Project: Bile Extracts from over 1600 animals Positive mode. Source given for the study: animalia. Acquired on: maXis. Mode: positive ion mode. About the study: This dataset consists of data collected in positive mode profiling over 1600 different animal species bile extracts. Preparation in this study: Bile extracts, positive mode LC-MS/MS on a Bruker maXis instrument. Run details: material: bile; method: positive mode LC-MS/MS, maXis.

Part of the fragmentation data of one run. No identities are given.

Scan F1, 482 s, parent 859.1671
over 70%: m/z 859.1678
10 to 30%: m/z 184.0704
up to 10%: m/z 105.0678; 110.0095; 146.9805; 207.9943; 239.0903; 264.2641; 355.0637; 357.0718; 421.9694; 455.2763; 549.3509; 651.5353; 677.5536; 769.4536; 798.4875; 801.5479; 855.1992; 857.1578; 857.2339; 857.5845

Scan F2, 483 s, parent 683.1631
over 70%: m/z 683.1607
up to 10%: m/z 184.0645; 223.0547; 225.0452; 227.1133; 288.0090; 289.0334; 300.0619; 302.0302; 304.9824; 311.1021; 544.2296; 545.2771; 560.2706; 619.0933; 680.0406; 680.5497; 681.0236; 681.0714; 681.1490

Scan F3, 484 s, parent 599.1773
over 70%: m/z 599.1799
30 to 70%: m/z 557.1326
10 to 30%: m/z 411.0921; 412.0940; 485.1086; 558.1379; 559.1325
up to 10%: m/z 149.0434; 167.0478; 223.0608; 225.0422; 299.0570; 341.0037; 344.9771; 359.0257; 360.0228; 413.0897; 415.0363; 418.9963; 486.1114; 487.1061; 560.1287

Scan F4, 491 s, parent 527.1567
over 70%: m/z 527.1552
up to 10%: m/z 149.0206; 149.0420; 167.0519; 168.0586; 169.0484; 184.0740; 225.0466; 226.0383; 227.0397; 299.0558; 301.0461; 343.0100; 344.0084; 344.9853; 359.9789; 360.0266; 361.0246; 362.0163; 362.9894; 363.0215; 525.1887

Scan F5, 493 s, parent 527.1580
over 70%: m/z 527.1553
up to 10%: m/z 119.0815; 167.0517; 169.0452; 184.0663; 223.0678; 225.0402; 226.0377; 227.0132; 227.0388; 230.0069; 253.1138; 300.0554; 301.0562; 344.0053; 344.9869; 359.0237; 360.0432; 360.9748; 361.0161; 362.0023; 488.2737

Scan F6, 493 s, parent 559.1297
over 70%: m/z 559.1279
10 to 30%: m/z 299.0539
up to 10%: m/z 204.0424; 216.9129; 225.0376; 236.1419; 266.2028; 285.0034; 286.9969; 292.0230; 292.1341; 293.1036; 300.0519; 301.0453; 359.0581; 362.1597

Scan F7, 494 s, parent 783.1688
over 70%: m/z 184.0702
30 to 70%: m/z 783.1617
up to 10%: m/z 146.9786; 185.0711; 393.2870; 577.5234; 578.5231; 599.5005; 600.5108; 723.5016; 724.4602

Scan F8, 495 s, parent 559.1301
over 70%: m/z 559.1290
up to 10%: m/z 134.0450; 152.0840; 166.0295; 221.1432; 225.0271; 280.1358; 292.1272; 299.0636; 358.0280; 532.4456; 556.3041

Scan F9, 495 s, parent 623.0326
over 70%: m/z 540.0062; 623.0320
30 to 70%: m/z 477.9920; 558.0195
10 to 30%: m/z 289.9442; 331.9506; 393.9707; 413.9820; 415.9653; 455.9877; 475.9913; 541.0089
up to 10%: m/z 245.9304; 329.9615; 333.9559; 351.9432; 353.9523; 457.9837; 475.9497; 478.9752; 557.9547; 559.0069

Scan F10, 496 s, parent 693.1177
over 70%: m/z 693.1160
up to 10%: m/z 158.9632; 184.0746; 208.0346; 225.0456; 356.0825; 357.0722; 360.3315; 407.7105; 416.0501; 417.0447; 419.9962; 625.3531; 633.1471; 634.1589; 635.1450; 636.1373; 637.1512; 690.1697; 690.5179; 691.1642; 691.6010

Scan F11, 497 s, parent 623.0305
over 70%: m/z 540.0043; 623.0251
30 to 70%: m/z 477.9885; 558.0169
10 to 30%: m/z 289.9422; 290.9273; 331.9484; 351.9638; 393.9680; 413.9717; 415.9684; 455.9883; 475.9960; 541.0139
up to 10%: m/z 287.9461; 291.9368; 309.9612; 311.9484; 457.9908; 540.9781; 559.0195; 620.4613

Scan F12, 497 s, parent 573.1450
over 70%: m/z 573.1451
up to 10%: m/z 167.0555; 223.0571; 225.0496; 226.0438; 237.0750; 238.0776; 239.0738; 240.0675; 284.9971; 287.0082; 299.0602; 300.0597; 301.0573; 302.0518; 356.0644; 357.0600; 358.0619; 361.0177

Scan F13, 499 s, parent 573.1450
over 70%: m/z 573.1444
up to 10%: m/z 168.0569; 223.0511; 224.0612; 225.0415; 226.0336; 227.0330; 237.0757; 238.0772; 239.0713; 268.9963; 283.0293; 287.0087; 299.0564; 300.0583; 301.0560; 302.0538; 304.0191; 346.9714; 357.0660; 358.0645; 571.3940

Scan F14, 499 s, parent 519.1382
over 70%: m/z 299.0596
30 to 70%: m/z 167.0527
10 to 30%: m/z 168.0527; 223.0587; 225.0411; 239.0929; 281.0483; 283.0285; 300.0609; 301.0587; 344.9733; 345.9706; 359.0217
up to 10%: m/z 149.0430; 169.0508; 226.0434; 284.0286; 300.0127; 302.0579; 346.9700; 415.0369; 416.0307

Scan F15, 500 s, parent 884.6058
over 70%: m/z 884.6067
up to 10%: m/z 99.0788; 99.9217; 123.0952; 168.0536; 184.0702; 242.8427; 262.1884; 283.0124; 305.9754; 336.9110; 341.3124; 360.0305; 365.0951; 465.3712; 538.4664; 539.4580; 557.5006; 649.5154; 722.5518; 797.5256; 881.1682

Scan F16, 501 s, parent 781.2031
over 70%: m/z 184.0693; 781.2062
30 to 70%: m/z 146.9789; 599.5051
10 to 30%: m/z 577.5149; 598.5562; 722.5363; 723.4880
up to 10%: m/z 151.1548; 359.0219; 486.0552; 575.5008; 578.5202; 600.4952; 601.5121; 633.1589; 641.5403; 723.4308; 724.4903; 778.2202; 779.1678; 779.2124

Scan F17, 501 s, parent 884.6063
over 70%: m/z 884.6132
10 to 30%: m/z 184.0717
up to 10%: m/z 146.9764; 200.9547; 207.1247; 208.0052; 226.9489; 251.0931; 283.0192; 305.9832; 306.9828; 336.9079; 355.0794; 400.1313; 538.5197; 545.2923; 633.1317; 634.1339; 701.4323; 798.5359; 882.4700; 882.5656

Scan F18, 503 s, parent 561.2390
over 70%: m/z 225.0392; 299.0591
30 to 70%: m/z 223.0626; 227.0238; 283.0274; 285.0432; 321.1701
10 to 30%: m/z 211.0241; 224.0562; 226.0423; 265.1597; 284.0236; 285.0103; 286.0423; 300.0604; 301.0398; 301.0592; 322.1714; 355.0643; 397.1715; 559.1249
up to 10%: m/z 169.0325

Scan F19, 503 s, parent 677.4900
over 70%: m/z 677.4953
10 to 30%: m/z 184.0697; 675.2026
up to 10%: m/z 115.0304; 118.0720; 132.0628; 182.1317; 184.0273; 185.0740; 200.1056; 200.9435; 218.0733; 262.0821; 287.1495; 336.9238; 414.8688; 544.2161; 544.2586; 675.4823

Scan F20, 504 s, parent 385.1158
over 70%: m/z 167.0530; 181.0661
30 to 70%: m/z 299.0557
10 to 30%: m/z 149.0415; 163.0520; 168.0576; 182.0676; 183.0683; 237.0821; 283.0276; 297.0417
up to 10%: m/z 116.1007; 133.9474; 138.1175; 147.0663; 178.0517; 184.0611; 190.0733; 281.0507; 300.0554; 301.0040; 301.0623

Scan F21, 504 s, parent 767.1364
over 70%: m/z 765.5461
30 to 70%: m/z 767.1358
up to 10%: m/z 146.9835; 184.0702; 627.5404; 633.1494; 765.3437

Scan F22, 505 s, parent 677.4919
over 70%: m/z 677.4974
10 to 30%: m/z 675.2072
up to 10%: m/z 127.0313; 136.0103; 158.0435; 184.0170; 184.0695; 188.0620; 199.0953; 200.9473; 223.0885; 226.9482; 234.1116; 270.9658; 287.1503; 288.1457; 336.9257; 372.1877; 544.2624; 551.3622; 674.5248; 675.0534

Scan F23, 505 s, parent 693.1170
over 70%: m/z 693.1201
10 to 30%: m/z 184.0710; 691.1633
up to 10%: m/z 158.9557; 185.0855; 216.8961; 226.9501; 299.0633; 300.0633; 312.0834; 356.0612; 389.1609; 560.2492; 633.1602; 634.1281; 634.1589; 635.0917; 635.1515; 636.1572; 690.5796

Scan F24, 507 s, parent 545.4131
over 70%: m/z 545.4156
up to 10%: m/z 111.0362; 127.0241; 134.9959; 164.9961; 184.8807; 226.9509; 293.1353; 294.1380; 419.2810; 465.9104; 542.2672; 543.0620; 543.1104; 543.3680

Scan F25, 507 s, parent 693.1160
over 70%: m/z 693.1150
up to 10%: m/z 184.0697; 216.9170; 223.0621; 357.0663; 415.0370; 633.1555; 690.1775; 691.1343; 691.1786

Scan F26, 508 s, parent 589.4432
over 70%: m/z 589.4446
10 to 30%: m/z 587.1247
up to 10%: m/z 156.0723; 167.0428; 171.0560; 177.1616; 184.8910; 188.0429; 199.0715; 215.0884; 243.0881; 284.9817; 285.0010; 299.0338; 299.0660; 355.0630; 377.1907; 463.2989; 464.2999; 536.3436; 586.9753; 587.5297

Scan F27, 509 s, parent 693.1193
over 70%: m/z 693.1181
up to 10%: m/z 167.0473; 184.0689; 225.0542; 226.9503; 239.0914; 346.9624; 361.0322; 420.9667; 420.9897; 627.4370; 633.1490; 634.1794; 675.0974; 677.0865; 690.2049; 691.1268; 691.1736; 691.4319; 691.5033

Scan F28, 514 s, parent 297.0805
over 70%: m/z 283.0276
30 to 70%: m/z 225.0407; 266.9978
10 to 30%: m/z 265.0181; 267.9970; 281.0497; 284.0312; 285.0219
up to 10%: m/z 207.0314; 226.0164; 226.0455; 227.0205; 227.0349; 229.0020; 247.0085; 248.9810; 249.9884; 268.9952

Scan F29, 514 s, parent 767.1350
over 70%: m/z 767.1356
10 to 30%: m/z 707.1675; 708.1704; 709.1695
up to 10%: m/z 167.0506; 184.0700; 185.0767; 285.0129; 299.0524; 341.3196; 355.0732; 356.0689; 359.0321; 627.5335; 706.9878; 710.0499; 710.1727; 711.1556; 712.1708; 764.1677; 765.1777; 765.5469

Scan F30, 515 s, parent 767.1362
over 70%: m/z 767.1357
10 to 30%: m/z 707.1721; 708.1710
up to 10%: m/z 167.0500; 184.0693; 191.9983; 223.0573; 357.0663; 418.9969; 420.9932; 627.5371; 633.1422; 634.1535; 709.1665; 710.0652; 710.1672; 711.1572; 765.1887; 765.4789; 765.5370
